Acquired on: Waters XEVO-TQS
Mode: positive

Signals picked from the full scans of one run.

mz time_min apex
810.175 7.94 1.3e8
810.687 7.94 1.3e8
834.502 7.94 1.3e8
834.566 7.94 1.3e8
834.438 7.94 1.3e8
788.793 7.94 1.3e8
810.047 7.97 1.3e8
834.630 7.97 1.3e8
834.374 7.97 1.3e8
783.864 7.97 1.3e8
768.371 7.97 1.3e8
361.447 8.00 1.3e8
834.694 8.00 1.3e8
834.758 8.00 1.3e8
834.182 8.00 1.3e8
834.246 8.00 1.3e8
834.310 8.00 1.3e8
768.243 8.00 1.3e8
768.307 8.00 1.3e8
768.500 8.00 1.3e8
834.822 8.04 1.3e8
835.014 8.04 1.3e8
835.078 8.04 1.3e8
835.334 8.04 1.3e8
834.054 8.04 1.3e8
834.118 8.04 1.3e8
834.886 8.07 1.3e8
834.950 8.07 1.3e8
835.142 8.07 1.3e8
835.206 8.07 1.3e8
835.270 8.07 1.3e8
835.398 8.07 1.3e8
835.462 8.07 1.3e8
835.526 8.07 1.3e8
833.990 8.07 1.3e8
835.590 8.07 1.3e8
835.655 8.07 1.3e8
768.627 8.07 1.3e8
768.179 8.07 1.3e8
762.034 8.11 1.3e8
835.718 8.11 1.3e8
783.864 8.11 1.3e8
788.857 8.11 1.3e8
788.921 8.11 1.3e8
789.049 8.11 1.3e8
808.383 8.14 1.3e8
810.816 8.14 1.3e8
806.206 8.14 1.3e8
806.270 8.14 1.3e8
806.334 8.14 1.3e8
806.398 8.14 1.3e8
806.462 8.14 1.3e8
806.526 8.14 1.3e8
806.590 8.14 1.3e8
833.926 8.14 1.3e8
835.782 8.14 1.3e8
835.847 8.14 1.3e8
835.911 8.14 1.3e8
835.975 8.14 1.3e8
836.039 8.14 1.3e8
836.103 8.14 1.3e8
836.167 8.14 1.3e8
836.231 8.14 1.3e8
836.295 8.14 1.3e8
836.359 8.14 1.3e8
836.423 8.14 1.3e8
836.487 8.14 1.3e8
836.551 8.14 1.3e8
790.586 8.41 1.3e8
790.650 8.41 1.3e8
792.122 8.41 1.3e8
792.186 8.41 1.3e8
792.250 8.41 1.3e8
792.314 8.41 1.3e8
792.762 8.45 1.3e8
792.826 8.45 1.3e8
792.890 8.45 1.3e8
793.082 8.45 1.3e8
793.147 8.45 1.3e8
793.211 8.45 1.3e8
793.275 8.45 1.3e8
793.339 8.45 1.3e8
793.403 8.45 1.3e8
793.467 8.45 1.3e8
793.531 8.45 1.3e8
812.352 8.45 1.3e8
812.480 8.45 1.3e8
791.930 8.45 1.3e8
791.994 8.45 1.3e8
792.058 8.45 1.3e8
793.723 8.48 1.3e8
793.659 8.48 1.3e8
793.595 8.48 1.3e8
812.096 8.48 1.3e8
812.160 8.48 1.3e8
812.224 8.48 1.3e8
812.608 8.48 1.3e8
812.672 8.48 1.3e8
812.736 8.48 1.3e8
812.800 8.48 1.3e8
744.300 8.51 1.3e8
744.429 8.51 1.3e8
744.493 8.51 1.3e8
793.787 8.51 1.3e8
812.032 8.51 1.3e8
813.184 8.51 1.3e8
813.248 8.51 1.3e8
813.312 8.51 1.3e8
813.376 8.51 1.3e8
813.440 8.51 1.3e8
813.504 8.51 1.3e8
813.568 8.51 1.3e8
813.632 8.51 1.3e8
813.120 8.51 1.3e8
812.864 8.51 1.3e8
812.928 8.51 1.3e8
812.992 8.51 1.3e8
813.056 8.51 1.3e8
744.172 8.55 1.3e8
744.236 8.55 1.3e8
744.364 8.55 1.3e8
744.557 8.55 1.3e8
744.621 8.55 1.3e8
810.495 8.55 1.3e8
810.559 8.55 1.3e8
793.851 8.55 1.3e8
793.915 8.55 1.3e8
793.979 8.55 1.3e8
794.043 8.55 1.3e8
794.107 8.55 1.3e8
794.171 8.55 1.3e8
794.235 8.55 1.3e8
794.299 8.55 1.3e8
794.363 8.55 1.3e8
813.696 8.55 1.3e8
814.401 8.55 1.3e8
814.464 8.55 1.3e8
814.529 8.55 1.3e8
813.760 8.55 1.3e8
813.824 8.55 1.3e8
813.888 8.55 1.3e8
813.952 8.55 1.3e8
814.016 8.55 1.3e8
814.080 8.55 1.3e8
814.144 8.55 1.3e8
814.208 8.55 1.3e8
814.272 8.55 1.3e8
814.337 8.55 1.3e8
782.071 8.55 1.3e8
782.135 8.55 1.3e8
782.199 8.55 1.3e8
783.928 8.55 1.3e8
782.263 8.55 1.3e8
782.327 8.55 1.3e8
782.391 8.55 1.3e8
782.456 8.55 1.3e8
782.520 8.55 1.3e8
782.583 8.55 1.3e8
782.647 8.55 1.3e8
782.712 8.55 1.3e8
743.980 8.58 1.3e8
744.108 8.58 1.3e8
744.685 8.58 1.3e8
744.749 8.58 1.3e8
806.398 8.58 1.3e8
806.462 8.58 1.3e8
806.526 8.58 1.3e8
806.590 8.58 1.3e8
811.968 8.58 1.3e8
814.657 8.58 1.3e8
791.866 8.58 1.3e8
744.044 8.62 1.3e8
746.093 8.62 1.3e8
746.157 8.62 1.3e8
746.221 8.62 1.3e8
746.285 8.62 1.3e8
746.349 8.62 1.3e8
746.413 8.62 1.3e8
746.477 8.62 1.3e8
746.541 8.62 1.3e8
744.813 8.62 1.3e8
810.367 8.62 1.3e8
810.623 8.62 1.3e8
806.014 8.62 1.3e8
806.078 8.62 1.3e8
806.142 8.62 1.3e8
807.038 8.62 1.3e8
807.103 8.62 1.3e8
807.166 8.62 1.3e8
807.230 8.62 1.3e8
807.295 8.62 1.3e8
807.359 8.62 1.3e8
807.423 8.62 1.3e8
806.206 8.62 1.3e8
806.974 8.62 1.3e8
806.270 8.62 1.3e8
806.334 8.62 1.3e8
806.654 8.62 1.3e8
806.718 8.62 1.3e8
806.782 8.62 1.3e8
806.846 8.62 1.3e8
806.910 8.62 1.3e8
746.605 8.65 1.3e8
746.669 8.65 1.3e8
360.679 8.65 1.3e8
359.334 8.65 1.3e8
810.111 8.65 1.3e8
810.175 8.65 1.3e8
808.063 8.65 1.3e8
808.127 8.65 1.3e8
808.191 8.65 1.3e8
808.255 8.65 1.3e8
808.319 8.65 1.3e8
808.383 8.65 1.3e8
808.447 8.65 1.3e8
808.511 8.65 1.3e8
810.239 8.65 1.3e8
810.303 8.65 1.3e8
810.431 8.65 1.3e8
810.687 8.65 1.3e8
805.950 8.65 1.3e8
807.999 8.65 1.3e8
807.487 8.65 1.3e8
807.551 8.65 1.3e8
807.615 8.65 1.3e8
807.679 8.65 1.3e8
807.743 8.65 1.3e8
807.807 8.65 1.3e8
807.871 8.65 1.3e8
807.935 8.65 1.3e8
361.191 8.68 1.3e8
808.639 8.68 1.3e8
808.703 8.68 1.3e8
808.575 8.68 1.3e8
805.886 8.68 1.3e8
808.767 8.72 1.3e8
808.831 8.72 1.3e8
809.983 8.72 1.3e8
810.047 8.72 1.3e8
810.559 8.72 1.3e8
810.751 8.72 1.3e8
810.816 8.72 1.3e8
772.917 8.72 1.3e8
772.981 8.72 1.3e8
773.045 8.72 1.3e8
773.109 8.72 1.3e8
773.173 8.72 1.3e8
773.237 8.72 1.3e8
773.301 8.72 1.3e8
773.365 8.72 1.3e8
773.429 8.72 1.3e8
773.493 8.72 1.3e8
772.853 8.72 1.3e8
772.789 8.72 1.3e8
772.084 8.72 1.3e8
772.148 8.72 1.3e8
772.213 8.72 1.3e8
772.277 8.72 1.3e8
772.341 8.72 1.3e8
772.405 8.72 1.3e8
772.469 8.72 1.3e8
772.533 8.72 1.3e8
772.597 8.72 1.3e8
772.661 8.72 1.3e8
772.725 8.72 1.3e8
810.880 8.75 1.3e8
810.944 8.75 1.3e8
811.008 8.75 1.3e8
811.072 8.75 1.3e8
811.136 8.75 1.3e8
811.200 8.75 1.3e8
811.264 8.75 1.3e8
811.328 8.75 1.3e8
811.392 8.75 1.3e8
811.456 8.75 1.3e8
832.518 8.75 1.3e8
832.326 8.75 1.3e8
832.390 8.75 1.3e8
832.454 8.75 1.3e8
773.557 8.75 1.3e8
773.621 8.75 1.3e8
773.685 8.75 1.3e8
773.749 8.75 1.3e8
773.813 8.75 1.3e8
771.956 8.75 1.3e8
772.021 8.75 1.3e8
809.919 8.79 1.3e8
811.520 8.79 1.3e8
811.584 8.79 1.3e8
811.648 8.79 1.3e8
811.712 8.79 1.3e8
811.776 8.79 1.3e8
811.840 8.79 1.3e8
811.904 8.79 1.3e8
836.807 8.79 1.3e8
836.679 8.79 1.3e8
836.743 8.79 1.3e8
761.457 8.82 1.3e8
809.855 8.82 1.3e8
837.255 8.82 1.3e8
837.319 8.82 1.3e8
837.447 8.82 1.3e8
837.511 8.82 1.3e8
832.582 8.82 1.3e8
832.134 8.82 1.3e8
832.198 8.82 1.3e8
832.262 8.82 1.3e8
761.522 8.85 1.3e8
761.585 8.85 1.3e8
761.649 8.85 1.3e8
761.714 8.89 1.3e8
761.778 8.89 1.3e8
761.842 8.89 1.3e8
759.921 8.89 1.3e8
269.308 8.89 1.3e8
269.372 8.89 1.3e8
269.244 8.89 1.3e8
268.988 8.89 1.3e8
269.052 8.89 1.3e8
269.116 8.89 1.3e8
269.180 8.89 1.3e8
762.546 8.92 1.3e8
761.906 8.92 1.3e8
761.970 8.92 1.3e8
762.034 8.92 1.3e8
762.098 8.92 1.3e8
762.162 8.92 1.3e8
762.226 8.92 1.3e8
762.290 8.92 1.3e8
762.354 8.92 1.3e8
762.418 8.92 1.3e8
762.482 8.92 1.3e8
759.857 8.92 1.3e8
358.502 8.92 1.3e8
787.833 8.92 1.3e8
787.897 8.92 1.3e8
787.961 8.92 1.3e8
734.057 8.96 1.3e8
734.121 8.96 1.3e8
734.186 8.96 1.3e8
734.250 8.96 1.3e8
734.313 8.96 1.3e8
734.378 8.96 1.3e8
734.442 8.96 1.3e8
734.506 8.96 1.3e8
734.570 8.96 1.3e8
734.634 8.96 1.3e8
734.698 8.96 1.3e8
734.762 8.96 1.3e8
762.738 8.96 1.3e8
762.802 8.96 1.3e8
762.866 8.96 1.3e8
782.391 8.96 1.3e8
788.025 8.96 1.3e8
788.089 8.96 1.3e8
788.153 8.96 1.3e8
733.993 8.99 1.3e8
735.466 8.99 1.3e8
735.402 8.99 1.3e8
734.826 8.99 1.3e8
734.890 8.99 1.3e8
734.954 8.99 1.3e8
735.018 8.99 1.3e8
735.082 8.99 1.3e8
735.146 8.99 1.3e8
735.210 8.99 1.3e8
735.274 8.99 1.3e8
735.338 8.99 1.3e8
762.930 8.99 1.3e8
762.994 8.99 1.3e8
782.456 8.99 1.3e8
782.520 8.99 1.3e8
782.583 8.99 1.3e8
782.647 8.99 1.3e8
788.281 8.99 1.3e8
788.345 8.99 1.3e8
788.409 8.99 1.3e8
735.530 9.02 1.3e8
735.594 9.02 1.3e8
735.658 9.02 1.3e8
763.058 9.02 1.3e8
782.071 9.02 1.3e8
782.135 9.02 1.3e8
782.199 9.02 1.3e8
782.263 9.02 1.3e8
782.327 9.02 1.3e8
782.712 9.02 1.3e8
782.776 9.02 1.3e8
768.500 9.02 1.3e8
788.217 9.02 1.3e8
359.142 9.06 1.3e8
782.007 9.06 1.3e8
783.096 9.06 1.3e8
783.160 9.06 1.3e8
783.224 9.06 1.3e8
783.288 9.06 1.3e8
783.352 9.06 1.3e8
783.416 9.06 1.3e8
783.480 9.06 1.3e8
783.544 9.06 1.3e8
